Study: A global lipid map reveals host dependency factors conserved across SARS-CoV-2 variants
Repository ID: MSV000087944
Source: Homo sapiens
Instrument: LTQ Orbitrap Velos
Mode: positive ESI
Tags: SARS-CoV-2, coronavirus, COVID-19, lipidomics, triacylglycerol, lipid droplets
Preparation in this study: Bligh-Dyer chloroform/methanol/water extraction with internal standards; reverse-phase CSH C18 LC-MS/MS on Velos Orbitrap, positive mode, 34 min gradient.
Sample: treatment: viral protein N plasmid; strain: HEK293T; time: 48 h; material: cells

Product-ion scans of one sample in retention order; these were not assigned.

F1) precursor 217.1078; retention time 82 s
199.172,999
176.062,58
173.168,933
158.179,286
129.072,177
111.063,42

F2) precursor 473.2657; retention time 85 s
455.464,468
427.086,228
417.430,148
416.059,257
414.780,480
413.121,999
405.084,156
370.159,285
357.019,219
341.071,129
337.360,493
328.185,203
315.308,326
196.982,129

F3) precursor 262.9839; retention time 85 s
246.191,126
245.285,999
244.225,249
221.241,295
207.075,111
206.248,52
181.076,552
135.162,42
109.076,178
105.086,914
97.112,173

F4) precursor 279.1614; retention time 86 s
220.971,999
190.041,293
109.001,321
105.853,268
93.050,290

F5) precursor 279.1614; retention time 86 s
251.217,49
241.214,36
221.019,127
205.087,999
197.047,59
177.197,82
173.208,60
167.098,47
163.184,38
149.055,400
145.141,45

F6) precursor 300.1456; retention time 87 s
283.136,586
282.277,999
281.155,189
265.038,81
259.009,186
258.287,168
217.168,68
214.975,120
197.177,109
175.098,67
123.020,82
95.100,169
88.121,118
81.000,94

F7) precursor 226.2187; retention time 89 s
209.119,999
194.165,131
193.206,91
181.196,34
167.195,476
164.200,50
155.145,170
154.200,252
140.141,300
138.102,82

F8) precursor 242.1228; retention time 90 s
225.237,999
224.279,910
200.169,105
167.093,232
166.204,85
81.047,64

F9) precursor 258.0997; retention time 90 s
258.097,999
149.968,11

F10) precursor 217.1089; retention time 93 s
199.085,519
175.222,86
173.130,999
155.027,923
129.014,45

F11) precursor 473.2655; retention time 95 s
456.442,506
455.398,497
417.247,304
415.393,487
413.255,629
392.192,265
391.122,626
388.186,999
357.270,315
341.223,331
309.171,290
303.052,356
259.153,357
215.264,423

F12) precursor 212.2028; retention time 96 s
193.108,307
179.970,546
179.221,510
155.134,129
153.183,725
152.120,932
141.151,496
140.156,679
136.076,999
101.067,325
69.090,575

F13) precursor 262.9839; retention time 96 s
245.209,371
217.205,59
205.138,126
181.002,174
164.867,97
162.175,419
149.089,52
135.080,94
126.030,69
109.143,278
107.113,113
105.084,999

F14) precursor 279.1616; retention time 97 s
251.119,46
237.299,39
221.085,72
219.158,122
205.072,999
191.084,33
187.158,35
153.075,44
146.946,88
107.126,73
83.117,97

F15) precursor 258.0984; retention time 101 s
258.097,999
218.837,13
208.839,13
205.893,14
194.811,12
138.135,13
124.835,11
114.939,11
111.029,12
106.975,12

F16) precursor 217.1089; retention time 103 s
199.181,670
175.083,46
173.065,999
158.038,256
155.134,707
125.158,79
119.066,88
111.040,102
101.131,60

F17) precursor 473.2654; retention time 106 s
456.331,399
455.154,376
441.374,140
415.106,652
412.968,999
391.058,391
387.838,140
385.266,409
356.977,310
325.147,108
302.340,134
263.247,336
137.036,430
109.030,115

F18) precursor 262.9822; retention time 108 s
245.303,572
235.261,240
221.971,123
221.276,300
219.124,174
214.272,161
203.152,109
195.241,100
181.019,221
153.099,315
149.165,87
128.926,164
105.143,999
101.059,133

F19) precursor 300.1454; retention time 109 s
282.189,341
265.173,59
255.283,310
254.318,999
242.185,147
241.153,383
240.297,410
229.089,147
183.160,44
143.101,257
99.046,332

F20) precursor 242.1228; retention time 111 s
206.221,981
197.195,352
196.199,413
184.202,986
165.217,736
155.177,829
142.188,999
139.169,706

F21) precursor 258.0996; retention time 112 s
258.097,999
214.123,17
191.035,12
163.980,11
148.145,12
97.987,11

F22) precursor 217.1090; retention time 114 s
199.187,999
180.929,43
175.997,54
173.152,777
158.084,128
157.023,41
154.996,762
111.025,103

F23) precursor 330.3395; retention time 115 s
330.337,999
288.050,11
270.143,10
259.804,10
238.900,11
228.165,9
215.767,11
161.839,10
150.132,9
146.909,10
118.907,10
107.961,9

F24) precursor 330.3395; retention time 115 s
296.052,98
285.817,100
279.039,195
272.067,114
270.117,149
269.308,574
254.070,393
253.178,999
251.061,128
207.135,89
175.149,163
130.035,65
123.011,98
119.136,67

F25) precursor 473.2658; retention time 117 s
456.153,258
455.152,209
436.994,264
428.849,303
417.350,389
415.484,237
412.982,999
408.907,228
402.060,284
391.021,480
377.343,226
338.942,367
193.159,206
102.137,386

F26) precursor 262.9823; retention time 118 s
244.235,587
236.155,94
229.012,47
214.201,149
181.208,227
132.131,150
123.086,105
121.145,62
104.965,999

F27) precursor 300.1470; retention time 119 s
283.244,999
282.351,302
281.208,95
236.245,56
226.222,95
217.096,41
195.117,74
169.214,101
129.080,80
98.119,40

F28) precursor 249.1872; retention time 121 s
193.123,69
176.807,65
176.119,218
161.096,999
160.125,154
133.065,83
118.077,268
113.112,67
104.992,127
92.081,59

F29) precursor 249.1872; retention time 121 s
221.282,73
193.183,184
176.175,971
173.097,37
164.182,78
161.141,999
135.136,47
133.118,185
105.130,39

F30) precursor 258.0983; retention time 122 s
258.097,999
190.902,13
118.833,13
109.922,12
